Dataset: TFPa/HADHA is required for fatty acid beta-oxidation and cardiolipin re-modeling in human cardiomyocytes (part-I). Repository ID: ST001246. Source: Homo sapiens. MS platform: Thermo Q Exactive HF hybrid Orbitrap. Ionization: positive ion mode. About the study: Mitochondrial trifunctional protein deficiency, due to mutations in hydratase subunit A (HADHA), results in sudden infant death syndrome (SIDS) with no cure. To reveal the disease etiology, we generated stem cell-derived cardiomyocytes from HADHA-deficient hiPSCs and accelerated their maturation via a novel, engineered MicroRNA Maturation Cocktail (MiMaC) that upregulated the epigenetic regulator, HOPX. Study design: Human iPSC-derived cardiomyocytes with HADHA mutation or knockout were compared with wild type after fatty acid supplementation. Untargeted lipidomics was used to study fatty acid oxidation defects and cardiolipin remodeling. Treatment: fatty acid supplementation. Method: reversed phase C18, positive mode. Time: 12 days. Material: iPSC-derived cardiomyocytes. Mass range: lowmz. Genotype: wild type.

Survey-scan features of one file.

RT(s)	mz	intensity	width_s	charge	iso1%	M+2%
478	213.2319	2.2e5	3	-	-	-
478	214.0637	2.2e5	3	-	-	-
479	164.9205	2.3e5	39	-	-	-
479	819.6263	2.2e5	4	1	61	-
479	814.6701	2.4e5	4	1	52	-
480	150.0267	2.2e6	8	-	-	-
480	135.0838	5.6e5	10	-	-	-
480	647.5584	4.1e5	5	1	40	-
481	210.0583	2.3e5	6	-	-	-
481	130.1533	2.2e5	14	-	-	-
481	149.0164	2.0e5	7	-	-	-
481	196.1591	1.7e5	9	-	-	-
484	129.1023	7.0e5	44	-	-	-
484	130.1613	5.2e5	8	-	-	-
484	196.1799	1.8e5	7	-	-	-
485	124.0870	3.7e5	128	-	-	-
485	301.1945	1.8e5	12	-	-	-
486	135.0838	5.4e5	6	-	-	-
486	676.6602	1.7e5	3	1	34	-
487	698.6428	2.4e5	4	1	50	-
488	608.6335	2.9e5	3	1	39	-
488	694.6818	1.7e5	3	-	-	-
488	632.6338	1.3e6	4	1	45	-
489	737.7499	4.6e5	5	1	56	22
489	751.7647	2.3e5	4	1	57	-
490	950.7778	2.6e5	4	1	57	-
490	214.0990	8.7e5	16	-	-	-
491	634.6498	9.0e5	5	1	49	13
491	656.6312	3.5e5	3	1	41	-
491	721.7544	2.3e5	4	1	52	-
491	213.2319	1.9e5	4	-	-	-
491	150.0266	2.1e6	2	-	-	-
492	214.1087	2.9e5	6	-	-	-
492	214.9543	1.9e5	7	-	-	-
494	135.0838	5.0e5	6	-	-	-
494	156.1132	1.2e6	18	-	-	-
494	130.1533	2.1e5	9	-	-	-
494	432.2380	1.8e5	4	-	-	-
494	691.4186	4.1e5	43	-	-	-
494	210.0841	1.8e5	5	-	-	-
495	429.2402	2.8e5	13	-	-	-
496	214.1017	9.9e5	41	-	-	-
496	214.1053	4.3e5	13	-	-	-
496	236.0726	9.5e5	96	-	-	-
496	216.0944	8.3e5	151	-	-	-
496	142.0040	2.9e5	6	-	-	-
496	214.0328	1.9e5	27	-	-	-
496	142.9963	1.8e5	3	-	-	-
498	214.0705	2.2e5	5	-	-	-
498	217.9701	1.7e5	6	-	-	-
499	135.0838	5.3e5	9	-	-	-
499	192.1384	3.6e5	229	-	-	-
499	196.1803	1.8e5	2	-	-	-
499	279.1735	2.4e5	8	-	-	-
503	130.1533	2.5e5	6	-	-	-
503	149.0163	2.1e5	14	-	-	-
504	227.2063	1.9e5	20	-	-	-
505	198.1766	2.4e5	9	-	-	-
505	214.0739	3.8e5	9	-	-	-
506	208.8911	1.7e5	29	-	-	-
506	552.4901	1.0e6	5	1	39	-
506	812.6550	6.2e5	4	1	57	20
506	342.1677	2.5e5	9	-	-	-
506	254.8238	1.9e5	23	-	-	-
506	415.2727	1.7e5	8	-	-	-
506	817.6105	5.7e5	5	1	58	24
506	795.6278	2.2e5	3	1	61	-
506	256.8206	2.2e5	54	-	-	-
506	663.4533	1.8e5	9	-	-	-
507	213.2324	1.7e5	4	-	-	-
508	125.1074	4.1e5	84	-	-	-
508	190.0498	1.7e5	4	-	-	-
509	214.1012	9.2e5	11	-	-	-
509	149.0204	4.1e5	6	-	-	-
510	130.1533	2.1e5	14	-	-	-
510	196.1447	1.7e5	4	-	-	-
510	301.1945	2.0e5	14	-	-	-
512	153.1386	1.9e5	28	-	-	-
512	150.0267	2.2e6	2	-	-	-
512	214.0739	3.1e5	7	-	-	-
512	218.9198	2.5e5	59	-	-	-
512	196.1591	1.8e5	18	-	-	-
513	226.9513	5.1e5	93	-	-	-
513	575.5367	1.9e5	2	-	-	-
513	537.3944	3.8e5	4	-	-	-
513	580.2960	2.5e5	11	1	20	-
514	130.1615	4.9e5	5	-	-	-
514	848.7283	2.2e5	3	1	73	-
515	213.1910	2.9e5	28	-	-	-
515	239.2246	2.1e5	22	-	-	-
516	213.2311	2.2e5	4	-	-	-
516	158.1539	2.2e5	41	-	-	-
516	254.8237	1.8e5	6	-	-	-
517	142.9964	1.9e5	7	-	-	-
517	210.3153	1.8e5	3	-	-	-
517	190.0499	1.7e5	3	-	-	-
518	187.0616	8.7e5	227	-	-	-
518	206.8939	2.6e5	62	-	-	-
518	414.2695	1.3e6	77	-	-	-
518	317.1149	8.0e5	81	1	25	-
518	216.9227	7.5e5	80	-	-	-
518	579.2929	6.7e5	59	-	-	-
518	303.1470	3.8e5	76	-	-	-
518	338.3417	2.8e5	3	-	-	-
519	750.5577	2.1e5	12	-	-	-
519	214.0326	1.7e5	19	-	-	-
520	196.1806	1.7e5	5	-	-	-
520	130.1615	4.3e5	3	-	-	-
520	214.1086	2.1e5	8	-	-	-
521	214.1018	9.6e5	16	-	-	-
521	214.9524	2.2e5	3	-	-	-
521	213.2321	1.9e5	3	-	-	-
521	279.1735	3.0e5	26	-	-	-
521	150.0266	2.2e6	3	-	-	-
523	225.2092	6.5e5	80	-	-	-
523	129.1023	5.7e5	7	-	-	-
523	214.0739	2.4e5	2	-	-	-
523	149.0163	2.0e5	5	-	-	-
524	135.0838	5.4e5	36	-	-	-
524	214.0702	2.8e5	9	-	-	-
524	214.1122	1.7e5	5	-	-	-
524	132.1383	8.1e5	76	-	-	-
525	196.1804	1.7e5	4	-	-	-
526	149.0182	3.6e5	8	-	-	-
528	797.7853	2.0e5	5	1	56	-
528	130.1532	2.5e5	11	-	-	-
528	352.2482	1.3e6	146	-	-	-
528	435.3216	3.9e5	10	-	-	-
528	371.2403	3.1e5	44	-	-	-
528	623.5033	2.8e5	7	1	46	-
529	323.1965	6.2e5	83	1	20	-
529	213.2285	2.1e5	3	-	-	-
529	437.3453	1.9e5	7	-	-	-
529	196.1591	1.8e5	8	-	-	-
530	214.0313	2.5e5	8	-	-	-
530	887.6883	1.8e6	4	1	63	21
530	903.6620	4.2e5	3	1	46	-
530	966.8264	3.1e5	4	-	-	-
530	865.7047	1.7e5	4	-	-	-
531	214.0999	7.2e5	12	-	-	-
531	226.2167	2.3e5	6	-	-	-
531	910.7554	5.6e5	5	1	57	-
531	952.8103	3.0e5	5	1	81	-
531	967.8297	1.9e5	4	-	-	-
532	909.7443	5.5e5	5	-	-	-
532	573.4877	5.3e5	5	1	42	-
532	197.0808	3.7e5	4	-	-	-
532	198.1766	2.4e5	5	-	-	-
532	214.0693	2.1e5	6	-	-	-
532	214.1463	2.0e5	18	-	-	-
532	196.1591	1.7e5	3	-	-	-
533	129.1022	5.7e5	6	-	-	-
533	214.9522	1.9e5	4	-	-	-
533	533.4425	1.7e5	3	-	-	-
534	760.5843	2.2e5	7	-	-	-
534	213.2321	1.8e5	4	-	-	-
534	214.1086	3.1e5	7	-	-	-
534	214.9551	2.2e5	3	-	-	-
534	213.2286	2.0e5	5	-	-	-
535	236.1675	1.0e6	19	-	-	-
535	532.4393	4.0e5	19	-	-	-
535	338.3417	2.8e5	6	-	-	-
535	210.0841	1.9e5	7	-	-	-
535	331.2480	1.9e5	5	-	-	-
536	130.1614	5.1e5	11	-	-	-
537	156.1131	1.5e6	59	-	-	-
537	393.2902	4.2e5	20	-	-	-
537	480.3954	2.1e5	14	-	-	-
537	730.6493	1.8e5	4	1	66	-
537	210.3140	1.7e5	9	-	-	-
537	409.3828	1.7e5	4	-	-	-
537	130.1648	2.5e5	11	-	-	-
537	214.0334	3.9e5	3	-	-	-
537	663.4536	2.6e5	11	-	-	-
538	130.1529	2.1e5	2	-	-	-
539	214.1012	9.5e5	17	-	-	-
539	214.1088	2.6e5	4	-	-	-
539	214.9533	2.6e5	4	-	-	-
539	213.2314	2.4e5	4	-	-	-
539	301.1945	2.0e5	7	-	-	-
539	196.1805	1.7e5	3	-	-	-
540	625.5193	4.5e5	3	1	45	-
540	750.5574	2.4e5	5	-	-	-
540	419.3153	2.2e5	11	-	-	-
540	214.0332	3.9e5	3	-	-	-
540	437.3455	2.0e5	16	-	-	-
540	198.1766	3.0e5	6	-	-	-
541	214.0699	2.2e5	5	-	-	-
541	214.1053	4.3e5	72	-	-	-
542	239.2247	1.7e5	13	-	-	-
542	213.1910	2.3e5	17	-	-	-
542	214.1482	1.7e5	12	-	-	-
543	130.1533	2.6e5	8	-	-	-
543	149.0164	2.7e5	6	-	-	-
543	196.1591	1.8e5	16	-	-	-
544	227.2064	1.8e5	16	-	-	-
544	691.4178	1.7e5	8	1	33	-
545	125.1074	4.6e5	69	-	-	-
545	226.9512	4.2e5	14	-	-	-
545	149.0162	2.1e5	3	-	-	-
546	149.0306	2.2e5	8	-	-	-
546	279.1735	2.9e5	23	-	-	-
547	429.2400	1.7e5	6	-	-	-
547	303.1470	2.2e5	11	-	-	-
547	130.1537	2.0e5	9	-	-	-
547	850.7066	3.7e5	5	1	57	16
548	149.0163	1.9e5	2	-	-	-
548	206.8939	1.7e5	6	-	-	-
548	198.1767	2.3e5	5	-	-	-
549	218.9198	1.6e5	8	-	-	-
549	216.9228	4.5e5	15	-	-	-
549	797.7856	3.5e5	6	1	68	-
549	579.2927	3.3e5	9	-	-	-
549	214.1458	2.0e5	12	-	-	-
550	409.3828	2.7e5	5	1	42	-
550	706.6496	2.6e5	4	-	-	-
551	130.1643	2.6e5	13	-	-	-
551	130.1532	2.2e5	5	-	-	-
552	214.1018	1.0e6	12	-	-	-
552	214.1087	2.9e5	14	-	-	-
552	214.9522	2.2e5	4	-	-	-
552	213.2324	2.0e5	4	-	-	-
552	226.2168	2.0e5	10	-	-	-
553	371.3155	1.9e5	9	-	-	-
553	757.6131	1.5e6	5	1	54	15
553	419.3156	2.6e5	15	-	-	-
553	844.7196	1.9e5	3	1	61	-
553	623.5031	1.8e5	5	1	37	-
553	331.2482	1.6e5	4	-	-	-
553	573.4878	2.2e5	3	-	-	-
554	217.9666	1.8e5	12	-	-	-
554	918.7540	3.0e5	3	-	-	-
554	892.7384	2.7e5	5	1	62	-
555	196.1592	2.1e5	10	-	-	-
555	214.0706	2.7e5	16	-	-	-
555	130.1532	2.3e5	7	-	-	-
556	139.1230	5.2e5	37	-	-	-
556	198.1767	2.6e5	3	-	-	-
556	627.5347	1.0e6	5	1	42	-
557	950.7957	2.1e6	5	1	74	29
557	214.1005	7.3e5	4	-	-	-
557	220.1754	2.5e5	4	-	-	-
557	467.3160	2.3e5	3	-	-	-
557	713.5505	2.1e5	4	-	-	-
557	919.7572	1.8e5	2	-	-	-
557	921.7445	1.7e5	5	-	-	-
557	908.7454	1.5e6	5	1	61	23
557	964.8113	1.1e6	5	1	73	28
557	907.7287	1.1e6	5	-	-	-
557	197.0808	9.9e5	4	-	-	-
557	936.7799	5.1e5	5	1	66	32
557	816.7079	4.5e5	7	1	66	-
557	901.6468	2.6e5	4	-	-	-
557	535.3786	2.4e5	4	-	-	-
557	415.2116	1.9e5	12	-	-	-
557	399.2530	1.9e5	4	-	-	-
558	922.7635	2.6e5	5	1	70	-
558	888.6830	2.3e5	4	-	-	-
558	213.2279	2.2e5	1	-	-	-
558	304.2122	2.2e5	3	-	-	-
559	156.1131	1.3e6	16	-	-	-
559	842.7231	4.2e5	16	1	49	-
559	740.6762	2.5e5	5	-	-	-
559	825.8174	2.4e5	4	-	-	-
559	902.6507	2.2e5	2	-	-	-
559	953.8051	1.7e5	4	-	-	-
560	135.0838	6.0e5	15	-	-	-
560	279.1449	3.2e5	28	-	-	-
561	944.7702	7.0e5	5	1	67	26
561	971.7861	2.9e5	4	1	46	-
561	970.7842	2.8e5	4	-	-	-
561	640.6235	2.2e5	8	1	32	-
561	214.0322	1.8e5	20	-	-	-
561	949.7250	3.3e5	4	1	71	-
562	130.1614	4.9e5	3	-	-	-
562	766.6915	2.6e5	6	1	47	18
563	873.6944	3.2e5	7	-	-	-
563	480.3957	1.9e5	4	-	-	-
563	214.1018	9.5e5	7	-	-	-
563	214.1088	1.9e5	3	-	-	-
563	210.3147	1.7e5	4	-	-	-
563	217.9671	1.6e5	6	-	-	-
564	868.7390	6.1e5	8	-	-	-
564	579.2930	3.5e5	14	-	-	-
564	303.1469	2.2e5	13	-	-	-
564	832.6966	8.7e5	5	1	73	21
564	218.9198	1.9e5	12	-	-	-
564	429.2401	1.8e5	11	-	-	-
565	414.2695	7.6e5	14	-	-	-
565	869.7421	3.4e5	9	1	42	-
565	437.3456	2.0e5	6	-	-	-
565	190.0499	1.6e5	3	-	-	-
565	792.7077	9.1e5	5	1	62	15
565	797.6632	4.7e5	4	1	56	-
565	226.9513	4.7e5	19	-	-	-
565	874.6970	1.9e5	5	-	-	-
565	342.1677	1.8e5	3	-	-	-
566	214.0359	3.9e5	3	-	-	-
566	130.1533	2.4e5	4	-	-	-
566	210.0841	2.2e5	17	-	-	-
568	216.9227	5.5e5	14	-	-	-
568	825.8167	2.1e5	7	-	-	-
568	797.7858	3.2e5	4	1	55	-
568	342.1677	1.7e5	4	-	-	-
569	302.1444	2.0e6	32	-	-	-
569	941.6981	1.8e5	3	1	61	-
569	254.8238	1.8e5	4	-	-	-
569	925.7257	1.2e6	5	1	56	-
569	225.2092	7.0e5	43	-	-	-
569	265.1436	3.5e5	117	-	-	-
569	227.2064	2.3e5	8	-	-	-
569	750.5576	2.2e5	12	-	-	-
569	256.8205	1.6e5	2	-	-	-
570	214.9544	2.3e5	3	-	-	-
570	447.3469	3.4e5	152	1	32	-
570	213.2299	2.4e5	3	-	-	-
571	493.4081	4.9e5	65	1	26	-
571	435.3217	3.7e5	34	1	30	-
571	948.7932	3.1e5	11	1	44	-
571	927.7323	2.8e5	4	-	-	-
571	691.4180	1.7e5	13	-	-	-
571	894.7550	9.5e5	8	1	70	-
571	338.2326	7.0e5	119	1	22	-
571	849.6946	5.4e5	9	1	73	22
571	464.3733	4.3e5	34	-	-	-
571	899.7103	4.1e5	8	1	66	-
571	990.8484	4.0e5	5	1	62	35
571	823.6787	3.8e5	14	-	-	-
571	663.4534	3.4e5	8	-	-	-
571	350.2542	3.1e5	24	-	-	-
571	1004.8628	2.7e5	5	1	84	-
571	304.2102	2.3e5	3	-	-	-
571	239.2247	1.9e5	11	-	-	-
572	844.7389	1.6e6	8	-	-	-
572	846.7467	3.7e5	8	-	-	-
572	914.8160	2.6e5	5	1	83	-
572	450.3580	2.3e5	17	-	-	-
572	415.2114	1.9e5	6	-	-	-
572	279.1821	1.7e5	8	-	-	-
573	601.5190	1.3e6	7	1	55	-
573	130.1613	5.6e5	7	-	-	-
573	750.6965	2.3e5	5	-	-	-
573	751.6988	1.8e5	3	-	-	-
574	845.7423	9.9e5	8	-	-	-
574	279.1771	3.9e5	195	-	-	-
574	888.7999	1.7e5	7	-	-	-
574	279.1735	3.1e5	15	-	-	-
575	383.3306	1.8e5	4	-	-	-
575	600.5065	1.7e5	2	-	-	-
575	947.7889	8.2e5	5	-	-	-
575	214.1088	3.0e5	5	-	-	-
575	210.3137	1.7e5	9	-	-	-
576	214.1018	1.1e6	25	-	-	-
576	214.1492	2.2e5	5	-	-	-
576	196.1800	1.7e5	4	-	-	-
577	818.7235	9.3e5	12	1	63	25
577	627.5346	5.0e5	5	1	52	27
577	940.8314	3.3e5	6	1	52	-
577	654.6393	2.9e5	6	1	47	-
577	708.6657	2.7e5	3	1	60	-
577	369.3517	2.6e5	6	-	-	-
577	952.7432	2.6e5	5	-	-	-
577	688.6033	2.5e5	4	-	-	-
577	682.6500	1.7e5	3	1	33	-
577	870.7545	2.2e6	10	1	67	-
577	901.7256	2.1e6	4	1	65	21
577	409.3828	1.1e6	5	1	30	-
577	966.8482	7.3e5	4	1	65	32
577	980.8632	4.4e5	4	1	81	29
577	925.8043	2.5e5	4	1	51	-
577	954.8472	2.4e5	2	-	-	-
577	824.6808	2.0e5	3	-	-	-
577	952.8318	1.9e5	5	1	80	-
577	210.0841	1.9e5	2	-	-	-
578	917.6988	2.5e5	4	1	52	-
578	432.2380	1.8e5	11	-	-	-
579	130.1614	4.7e5	4	-	-	-
579	480.3957	2.2e5	6	-	-	-
580	192.0735	1.7e5	2	-	-	-
580	317.1148	5.5e5	33	-	-	-
581	972.8014	1.3e6	6	1	72	-
581	825.8173	6.2e5	3	1	63	-
581	978.7600	4.5e5	6	1	47	-
581	579.2927	3.2e5	11	-	-	-
581	999.8181	2.4e5	4	-	-	-
581	691.4180	2.3e5	3	1	49	-
581	998.8156	2.3e5	4	-	-	-
581	437.3455	2.1e5	3	-	-	-
581	429.2402	2.0e5	7	-	-	-
581	187.0575	5.4e5	221	-	-	-
581	130.1532	2.4e5	9	-	-	-
581	196.1591	1.7e5	7	-	-	-
581	218.9198	2.0e5	16	-	-	-
582	279.1735	2.9e5	6	-	-	-
582	227.2063	2.1e5	15	-	-	-
582	214.0705	2.6e5	9	-	-	-
582	149.0162	2.4e5	6	-	-	-
582	206.8939	1.7e5	11	-	-	-
583	977.7566	4.9e5	6	-	-	-
583	198.1766	2.6e5	3	-	-	-
